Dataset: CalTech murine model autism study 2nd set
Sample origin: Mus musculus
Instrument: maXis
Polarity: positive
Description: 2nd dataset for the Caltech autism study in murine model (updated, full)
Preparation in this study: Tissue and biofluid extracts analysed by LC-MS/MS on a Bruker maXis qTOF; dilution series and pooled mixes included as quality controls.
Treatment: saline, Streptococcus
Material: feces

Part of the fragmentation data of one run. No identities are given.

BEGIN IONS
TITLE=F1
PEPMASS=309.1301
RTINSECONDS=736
81.072 95
82.072 118
95.084 95
116.078 66
123.078 95
151.158 66
169.867 84
185.027 66
187.882 118
218.119 84
237.256 59
255.113 59
262.232 73
268.968 51
293.014 62
294.062 92
307.146 103
309.129 999
END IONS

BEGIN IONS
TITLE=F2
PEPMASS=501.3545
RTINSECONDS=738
95.085 24
108.017 31
149.026 38
150.027 43
313.271 23
318.295 31
330.274 24
374.330 24
469.817 24
482.371 35
483.383 26
498.266 27
498.488 30
499.334 31
499.371 27
499.443 27
499.509 36
501.356 999
END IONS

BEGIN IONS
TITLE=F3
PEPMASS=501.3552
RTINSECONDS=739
87.040 46
95.083 49
104.993 58
108.018 56
142.942 49
150.028 104
203.129 104
219.080 48
219.106 58
235.059 84
239.244 61
263.194 46
299.906 56
416.824 63
499.287 63
499.361 81
499.421 97
501.354 999
END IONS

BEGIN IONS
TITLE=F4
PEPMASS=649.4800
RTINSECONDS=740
133.103 33
231.942 45
238.937 35
254.963 63
256.954 76
369.351 52
421.273 66
509.407 31
509.460 204
510.467 54
523.231 32
544.429 34
562.442 59
631.450 51
646.449 44
646.507 109
647.502 168
649.477 999
END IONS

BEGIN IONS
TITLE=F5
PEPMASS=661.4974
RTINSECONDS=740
81.071 75
99.081 89
109.100 78
127.043 78
143.084 73
145.030 80
177.054 328
268.262 70
280.268 69
326.259 62
363.249 140
643.430 78
658.445 264
658.509 323
659.435 159
659.483 272
659.520 496
661.496 999
END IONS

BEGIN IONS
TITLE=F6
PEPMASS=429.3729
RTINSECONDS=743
163.112 72
165.090 486
167.068 99
169.057 78
173.132 82
175.110 84
177.080 99
177.132 65
191.106 87
203.107 84
244.275 65
289.225 70
383.283 66
427.268 118
427.307 313
427.368 199
427.435 99
429.375 999
END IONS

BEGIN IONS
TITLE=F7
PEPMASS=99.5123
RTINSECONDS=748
88.002 381
93.434 309
97.010 999
END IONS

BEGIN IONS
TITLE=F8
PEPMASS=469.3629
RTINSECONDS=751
172.077 39
172.121 38
173.077 52
186.088 32
187.099 26
188.104 57
200.101 40
201.114 302
202.116 37
216.105 52
216.138 584
217.140 95
244.236 28
321.171 28
466.322 30
466.534 160
467.533 46
469.367 999
END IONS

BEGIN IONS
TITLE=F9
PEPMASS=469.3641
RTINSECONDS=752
106.047 35
145.086 52
173.079 62
186.089 45
201.112 343
202.120 41
216.106 56
216.137 817
217.142 57
239.150 46
239.243 36
244.258 140
245.220 36
339.371 35
451.334 35
466.491 39
466.534 128
469.363 999
END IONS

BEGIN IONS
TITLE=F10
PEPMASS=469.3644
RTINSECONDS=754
165.095 80
172.072 77
173.081 100
200.017 51
201.112 377
207.098 77
215.071 53
215.968 51
216.137 978
217.147 118
244.261 215
245.264 83
340.146 58
466.371 54
466.532 200
467.510 53
467.541 68
469.365 999
END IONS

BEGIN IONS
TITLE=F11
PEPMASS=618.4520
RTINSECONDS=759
320.125 84
321.134 149
322.143 76
334.147 99
335.148 76
360.153 75
361.159 62
374.175 67
584.409 71
585.416 214
586.423 77
600.442 999
601.445 403
602.445 83
615.449 54
615.582 121
616.466 221
618.450 696
END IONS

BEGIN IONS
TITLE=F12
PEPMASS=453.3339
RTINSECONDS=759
98.985 25
183.042 40
187.036 684
188.041 79
205.043 87
383.379 28
436.447 26
450.372 28
453.334 999
END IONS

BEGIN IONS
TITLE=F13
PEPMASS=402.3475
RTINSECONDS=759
91.054 24
136.054 37
137.059 352
138.067 47
150.066 36
159.078 21
163.073 31
175.067 22
176.085 24
177.090 202
178.096 28
191.102 29
283.696 27
318.271 24
360.942 25
400.228 31
400.323 27
402.348 999
END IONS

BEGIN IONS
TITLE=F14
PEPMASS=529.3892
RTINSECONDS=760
101.070 180
118.100 106
133.089 77
165.051 660
263.087 157
286.162 69
298.213 87
298.242 208
312.253 222
313.255 100
385.281 62
431.347 255
432.360 67
447.386 78
467.357 69
526.306 160
527.465 80
529.385 999
END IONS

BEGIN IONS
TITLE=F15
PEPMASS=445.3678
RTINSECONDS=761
83.087 180
125.133 143
126.138 108
137.063 113
139.075 293
149.131 145
163.151 123
165.089 162
179.070 340
191.107 135
307.301 305
389.317 103
399.233 246
425.374 138
428.357 123
429.378 135
443.333 354
445.369 999
END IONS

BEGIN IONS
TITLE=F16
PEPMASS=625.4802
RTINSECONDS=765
84.082 21
166.132 21
193.115 24
201.167 34
245.933 28
290.928 26
393.970 22
457.328 60
477.985 24
540.012 27
622.032 352
622.450 85
623.015 40
623.274 21
623.388 40
623.471 136
623.534 49
625.482 999
END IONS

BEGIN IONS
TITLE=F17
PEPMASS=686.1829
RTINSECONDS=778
223.062 414
225.041 342
281.050 214
285.009 466
297.084 312
299.060 839
301.058 174
355.069 999
356.073 323
357.069 323
371.101 809
372.101 261
373.085 280
682.449 215
683.463 281
683.525 409
684.533 194
686.179 415
END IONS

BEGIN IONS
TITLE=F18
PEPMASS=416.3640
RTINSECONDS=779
97.099 14
123.079 51
135.082 28
138.066 18
149.099 24
150.066 194
151.075 443
152.080 98
177.091 54
177.125 18
191.106 111
192.077 18
205.122 14
249.183 14
416.363 999
END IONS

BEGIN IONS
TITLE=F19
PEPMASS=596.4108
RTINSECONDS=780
173.087 138
204.101 684
309.320 124
310.311 709
311.312 91
322.143 101
323.149 224
324.159 120
327.340 225
348.159 105
376.187 119
445.259 140
512.315 368
513.283 70
513.324 95
593.598 259
594.604 88
596.410 999
END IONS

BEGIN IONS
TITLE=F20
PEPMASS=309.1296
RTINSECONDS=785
94.992 104
161.122 68
163.116 111
167.173 90
194.005 79
210.148 64
262.116 57
265.253 54
269.300 57
270.282 64
283.166 72
289.179 93
307.120 82
307.219 68
307.310 107
309.130 999
END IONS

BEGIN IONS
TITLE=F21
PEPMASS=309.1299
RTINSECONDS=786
224.119 53
227.198 69
240.108 72
250.184 36
293.254 44
307.106 50
307.156 58
307.230 92
307.263 114
309.128 999
END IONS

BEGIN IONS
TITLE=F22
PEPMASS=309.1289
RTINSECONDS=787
95.012 77
123.119 74
135.114 77
137.122 98
169.124 91
182.874 71
198.084 84
238.911 67
270.282 40
273.145 84
288.773 87
289.143 108
307.134 57
307.257 77
309.129 999
END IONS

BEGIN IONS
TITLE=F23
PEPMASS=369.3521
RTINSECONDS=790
95.090 396
100.074 509
109.101 547
112.119 433
113.129 415
123.082 452
125.129 433
133.096 735
147.112 678
161.128 659
184.887 471
189.155 415
233.168 565
237.107 415
243.212 396
260.242 641
335.223 999
355.258 509
END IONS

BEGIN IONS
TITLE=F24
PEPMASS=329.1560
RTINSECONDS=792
90.976 116
117.957 81
163.079 123
164.037 106
174.008 84
175.986 84
187.111 137
211.887 77
217.882 84
240.269 102
243.213 84
256.889 77
262.878 84
263.893 204
268.231 84
282.913 106
327.248 91
329.157 999
END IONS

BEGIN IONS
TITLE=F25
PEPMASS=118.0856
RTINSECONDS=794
101.056 33
118.086 999
END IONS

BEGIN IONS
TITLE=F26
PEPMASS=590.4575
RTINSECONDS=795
278.120 64
294.112 122
295.117 138
308.127 336
309.334 56
364.182 61
378.204 75
392.218 70
448.287 51
518.366 101
574.423 111
575.424 90
576.439 76
587.498 59
587.550 679
588.454 65
588.553 227
590.456 999
END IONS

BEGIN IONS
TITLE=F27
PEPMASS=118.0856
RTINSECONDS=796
101.058 75
118.086 999
END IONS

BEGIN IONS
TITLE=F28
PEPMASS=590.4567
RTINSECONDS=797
294.115 113
295.113 58
308.129 123
309.128 83
310.311 55
350.172 68
378.209 87
392.235 71
406.237 56
407.244 57
574.428 157
575.433 91
576.436 73
587.549 551
588.447 100
588.553 266
588.893 65
590.457 999
END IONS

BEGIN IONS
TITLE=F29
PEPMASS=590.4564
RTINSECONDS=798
294.112 116
295.124 44
308.128 152
310.306 38
350.175 47
364.191 62
378.205 36
392.224 42
407.250 52
574.424 55
576.443 70
587.474 41
587.548 544
588.382 69
588.437 116
588.504 51
588.551 255
590.457 999
END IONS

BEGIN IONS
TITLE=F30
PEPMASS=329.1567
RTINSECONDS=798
116.971 109
117.050 106
186.035 81
192.897 84
217.887 77
222.874 91
222.961 120
245.887 208
255.901 95
258.875 84
262.900 95
263.896 77
280.896 91
282.277 102
284.157 91
314.096 98
327.214 123
329.158 999
END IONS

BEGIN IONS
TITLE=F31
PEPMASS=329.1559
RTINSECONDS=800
129.091 63
137.053 90
197.185 73
214.907 90
221.879 63
227.173 90
234.906 73
245.817 73
253.904 90
263.895 83
286.155 86
287.315 90
304.873 83
313.255 73
327.197 80
327.261 86
327.379 96
329.153 999
END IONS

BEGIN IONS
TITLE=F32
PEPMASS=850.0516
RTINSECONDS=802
163.140 65
206.137 86
247.924 65
287.999 80
313.203 64
313.273 139
331.282 81
429.950 84
675.916 62
675.968 165
806.519 61
808.000 999
809.001 182
819.475 94
846.572 128
846.698 78
847.585 143
850.050 457
END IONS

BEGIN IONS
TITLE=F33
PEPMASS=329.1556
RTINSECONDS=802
95.085 168
115.963 86
130.995 90
146.060 131
161.010 86
209.008 90
228.888 90
230.888 119
242.867 201
271.170 147
280.899 94
281.906 201
283.155 151
286.899 94
293.203 98
299.204 102
327.224 160
329.157 999
END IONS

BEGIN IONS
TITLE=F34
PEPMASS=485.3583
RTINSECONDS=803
119.007 270
120.964 47
163.149 59
173.027 93
281.090 47
287.143 61
334.172 47
368.969 51
379.326 55
399.247 47
411.312 85
423.171 47
425.242 47
430.383 93
468.365 85
482.354 51
483.304 45
485.361 999
END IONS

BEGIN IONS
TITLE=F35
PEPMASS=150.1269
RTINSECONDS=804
121.957 87
150.127 999
END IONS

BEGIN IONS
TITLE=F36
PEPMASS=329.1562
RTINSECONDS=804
118.966 74
220.944 74
240.021 60
240.879 63
245.873 60
258.881 55
264.884 47
281.906 76
283.110 71
283.157 160
284.166 50
285.890 63
286.307 66
310.739 60
326.076 50
327.227 66
327.347 42
329.154 999
END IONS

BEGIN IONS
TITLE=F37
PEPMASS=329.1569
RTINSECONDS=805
82.943 91
90.976 74
117.953 99
207.887 91
234.900 99
246.880 87
251.005 140
261.885 87
263.892 190
279.233 116
281.899 178
282.908 120
286.309 103
286.906 99
327.167 161
327.222 107
327.255 107
329.158 999
END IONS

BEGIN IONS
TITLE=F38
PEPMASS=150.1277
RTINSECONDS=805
108.081 128
150.128 999
END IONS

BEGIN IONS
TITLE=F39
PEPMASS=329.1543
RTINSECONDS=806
81.071 124
111.051 88
114.070 119
119.955 150
127.120 133
162.905 186
174.032 97
226.108 88
236.895 141
246.882 88
258.086 93
261.892 177
271.099 106
281.900 119
282.274 93
284.165 106
327.337 106
329.158 999
END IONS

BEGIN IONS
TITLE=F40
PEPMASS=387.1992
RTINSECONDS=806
111.119 45
162.870 69
163.106 50
165.092 55
178.085 57
187.118 79
221.888 84
263.152 67
278.905 64
333.976 89
339.345 87
340.972 57
359.247 72
369.281 47
384.807 72
385.252 560
385.447 55
387.198 999
END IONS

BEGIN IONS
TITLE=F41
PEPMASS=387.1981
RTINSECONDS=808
80.949 55
91.037 77
135.117 88
173.138 61
183.143 74
185.043 55
209.085 61
239.033 66
283.144 55
307.069 63
307.953 61
339.226 77
341.151 74
341.193 55
373.114 63
385.212 58
385.253 669
387.199 999
END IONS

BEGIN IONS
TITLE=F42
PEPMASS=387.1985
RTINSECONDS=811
123.039 39
165.200 41
173.061 75
190.076 35
202.123 45
253.143 43
255.058 37
283.167 41
293.164 43
295.200 49
339.305 37
341.198 41
343.207 41
367.272 37
385.135 67
385.254 440
385.291 230
387.197 999
END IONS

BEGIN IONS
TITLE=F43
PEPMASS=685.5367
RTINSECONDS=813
263.158 131
313.202 45
353.013 43
356.291 41
403.916 50
565.440 32
607.164 36
640.340 33
643.398 34
681.775 51
682.130 118
682.447 37
682.563 42
682.636 45
682.804 51
683.471 51
683.523 48
685.536 999
END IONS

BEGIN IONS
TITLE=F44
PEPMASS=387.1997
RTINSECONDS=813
131.086 76
133.972 65
145.107 71
279.120 45
284.159 45
295.187 40
339.349 89
341.185 169
342.202 31
368.021 56
369.180 42
373.263 51
379.828 24
385.254 516
387.198 999
END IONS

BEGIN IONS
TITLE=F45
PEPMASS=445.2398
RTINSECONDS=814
117.962 76
121.078 57
137.019 69
139.072 55
161.136 69
161.882 69
175.027 80
226.114 69
228.901 64
305.893 85
362.032 76
377.250 57
399.181 60
399.238 92
429.396 60
442.318 62
443.334 237
445.241 999
END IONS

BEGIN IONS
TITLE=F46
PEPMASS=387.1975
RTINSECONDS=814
98.984 38
109.100 68
168.073 49
251.232 46
275.165 63
278.049 82
281.088 71
299.108 49
341.201 117
344.238 44
375.972 84
385.249 286
385.337 49
387.198 999
END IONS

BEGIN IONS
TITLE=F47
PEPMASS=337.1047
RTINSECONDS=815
82.937 81
139.038 58
169.075 46
169.099 37
171.177 93
233.218 58
288.233 51
317.303 46
335.030 37
335.171 30
335.237 49
337.103 999
END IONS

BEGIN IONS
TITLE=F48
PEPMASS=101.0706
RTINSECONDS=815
99.005 116
101.070 999
END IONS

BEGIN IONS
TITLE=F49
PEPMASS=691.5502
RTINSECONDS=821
206.138 16
223.143 12
249.272 14
314.273 14
353.266 39
410.267 15
667.792 22
668.125 13
668.459 22
687.569 17
688.469 19
688.565 43
688.831 14
689.222 17
689.447 47
689.507 17
689.572 25
691.548 999
END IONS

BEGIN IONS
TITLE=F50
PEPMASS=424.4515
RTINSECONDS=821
119.089 33
124.121 33
131.008 23
133.972 20
137.055 26
140.940 30
146.978 22
200.202 76
242.246 47
256.130 21
300.210 29
310.184 29
314.895 25
392.417 29
394.727 25
409.264 21
422.245 23
424.453 999
END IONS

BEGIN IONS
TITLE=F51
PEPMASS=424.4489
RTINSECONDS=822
90.976 21
115.072 26
137.138 22
159.189 18
195.114 24
199.910 19
200.203 68
214.196 20
281.129 19
284.293 34
300.324 26
305.205 18
312.326 26
369.240 26
380.309 26
408.386 19
422.345 19
424.453 999
END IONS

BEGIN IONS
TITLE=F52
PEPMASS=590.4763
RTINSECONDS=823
202.117 35
278.114 19
334.239 24
548.417 31
564.427 17
574.435 30
576.439 300
577.443 108
578.445 30
587.371 18
587.451 18
587.545 157
588.380 37
588.425 17
588.515 41
588.553 57
588.884 20
590.474 999
END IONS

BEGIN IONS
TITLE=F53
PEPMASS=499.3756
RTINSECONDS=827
87.043 102
104.991 198
119.008 124
203.128 96
211.978 77
238.214 94
272.250 99
367.905 77
455.020 83
457.271 102
457.345 91
471.477 113
496.392 127
496.541 94
497.272 124
497.353 118
497.499 171
499.369 999
END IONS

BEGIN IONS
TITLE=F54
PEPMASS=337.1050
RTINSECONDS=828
123.036 124
125.141 103
172.101 94
190.906 90
195.128 90
205.024 90
209.121 77
213.049 73
225.049 133
256.891 94
259.209 81
264.134 107
281.139 51
291.243 77
318.020 81
335.184 99
335.236 180
337.105 999
END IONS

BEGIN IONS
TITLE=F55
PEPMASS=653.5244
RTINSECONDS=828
87.042 115
115.077 56
117.089 75
166.130 61
210.077 55
215.150 78
233.171 48
273.186 43
282.286 39
302.207 52
499.359 42
569.502 39
592.479 48
611.257 45
650.586 38
651.453 61
651.496 132
653.527 999
END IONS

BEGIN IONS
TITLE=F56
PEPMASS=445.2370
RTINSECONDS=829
108.087 39
115.966 61
137.059 41
139.076 63
140.016 49
215.100 43
271.200 39
289.290 94
295.180 37
303.159 45
399.190 63
400.238 78
420.232 41
426.107 41
428.320 37
442.263 49
443.333 161
445.241 999
END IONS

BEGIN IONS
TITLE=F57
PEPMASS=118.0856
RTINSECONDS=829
76.042 67
118.085 999
END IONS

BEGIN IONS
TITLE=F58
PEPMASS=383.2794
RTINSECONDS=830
82.944 90
85.101 80
138.052 66
160.992 87
191.183 90
193.186 94
203.122 76
204.013 62
223.115 59
294.326 101
327.141 80
341.204 66
353.180 83
368.199 97
380.742 80
381.208 62
381.276 62
383.274 999
END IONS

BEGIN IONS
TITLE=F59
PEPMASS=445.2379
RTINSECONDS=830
123.116 999
143.013 716
179.074 673
221.117 478
245.203 716
252.128 586
259.898 651
263.202 478
273.955 586
277.177 608
295.193 543
353.207 521
397.302 608
398.809 738
399.260 629
420.962 629
443.214 695
443.345 955
END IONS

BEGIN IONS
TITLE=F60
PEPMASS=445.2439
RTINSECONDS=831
80.946 72
95.087 44
97.101 45
165.093 40
210.179 42
218.131 47
268.992 49
276.825 51
295.213 45
361.271 42
390.723 51
399.241 180
401.265 45
402.220 47
425.329 49
442.135 47
443.325 159
445.240 999
END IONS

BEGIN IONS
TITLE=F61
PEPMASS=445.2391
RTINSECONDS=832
99.084 54
110.105 70
111.114 54
139.072 118
163.138 46
165.093 46
175.092 48
233.080 50
260.999 66
340.924 70
341.194 46
352.728 60
399.173 54
399.237 74
443.233 52
443.305 122
443.339 148
445.239 999
END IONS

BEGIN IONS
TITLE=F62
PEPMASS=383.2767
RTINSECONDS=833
81.068 93
87.044 69
90.974 121
121.087 76
207.017 114
245.074 69
254.256 114
265.252 104
298.142 80
338.337 93
339.336 59
341.186 80
342.294 73
350.227 111
365.171 66
380.264 90
381.247 86
383.278 999
END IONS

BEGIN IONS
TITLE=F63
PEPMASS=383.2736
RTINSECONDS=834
109.084 83
123.076 58
147.113 61
148.924 51
149.131 53
181.038 48
203.126 53
253.177 99
281.137 51
283.090 53
297.160 48
319.975 38
327.146 35
339.164 30
380.699 53
381.249 35
381.286 86
383.277 999
END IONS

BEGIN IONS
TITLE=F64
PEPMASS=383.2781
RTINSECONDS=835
135.114 116
136.045 75
151.070 58
225.183 58
225.972 68
257.053 82
295.115 92
321.987 62
353.221 75
355.170 62
365.212 55
367.180 65
373.237 150
381.161 55
381.197 55
381.244 65
383.277 999
END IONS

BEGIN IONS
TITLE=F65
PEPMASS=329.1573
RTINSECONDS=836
80.946 78
90.980 58
91.055 47
149.058 53
150.049 70
158.961 97
184.889 75
190.901 67
226.217 70
262.893 50
265.890 50
272.923 64
286.912 53
303.899 45
304.929 86
310.148 50
327.238 50
329.153 999
END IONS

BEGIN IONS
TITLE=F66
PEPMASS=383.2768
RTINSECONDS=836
80.947 87
102.062 51
147.909 81
165.162 57
193.081 65
205.128 46
226.048 108
321.332 65
329.128 54
338.339 43
351.203 57
354.041 116
365.281 100
379.837 43
381.119 92
381.269 62
381.303 46
383.275 999
END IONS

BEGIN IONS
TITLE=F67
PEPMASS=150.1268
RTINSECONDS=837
91.046 52
109.072 98
123.971 65
133.051 146
150.125 999
END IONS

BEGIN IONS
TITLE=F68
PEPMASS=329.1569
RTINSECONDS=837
80.947 72
101.031 75
117.958 60
213.878 63
240.879 63
246.885 72
247.864 75
253.907 66
261.888 72
262.886 54
263.893 129
264.881 129
283.158 141
286.988 60
287.901 78
327.157 66
327.208 93
329.155 999
END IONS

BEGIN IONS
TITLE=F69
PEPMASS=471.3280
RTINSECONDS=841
135.000 56
144.979 45
170.993 40
202.990 50
217.160 44
218.195 45
246.086 45
264.988 38
285.217 38
286.104 68
313.127 38
319.354 56
425.269 42
432.965 49
448.303 57
469.313 73
469.347 84
471.323 999
END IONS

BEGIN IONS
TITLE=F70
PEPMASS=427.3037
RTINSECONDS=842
90.979 381
144.977 527
149.095 508
162.999 454
165.073 399
165.089 817
177.093 418
202.094 418
205.134 436
221.042 563
233.162 545
245.131 563
358.163 436
384.294 418
404.984 599
425.204 999
425.293 672
425.444 581
END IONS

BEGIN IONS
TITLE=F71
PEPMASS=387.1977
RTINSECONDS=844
82.945 37
90.979 60
218.920 107
244.994 71
283.151 107
298.190 49
331.052 58
341.014 54
341.183 52
344.221 45
379.964 45
385.253 700
387.197 999
END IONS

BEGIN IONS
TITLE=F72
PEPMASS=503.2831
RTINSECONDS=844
139.141 59
143.019 57
181.032 60
228.213 46
233.017 41
241.114 64
265.259 59
282.229 50
287.002 41
337.994 46
432.364 48
457.289 90
462.323 41
500.462 46
501.350 138
501.482 46
501.519 48
503.282 999
END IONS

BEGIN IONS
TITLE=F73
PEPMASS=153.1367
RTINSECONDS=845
109.073 83
110.074 109
153.138 999
END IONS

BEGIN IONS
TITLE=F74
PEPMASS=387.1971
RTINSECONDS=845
87.047 27
189.016 25
251.001 51
283.153 63
299.245 37
304.971 33
332.221 27
339.206 40
339.343 31
341.190 76
381.888 46
385.208 25
385.253 257
385.286 109
387.197 999
END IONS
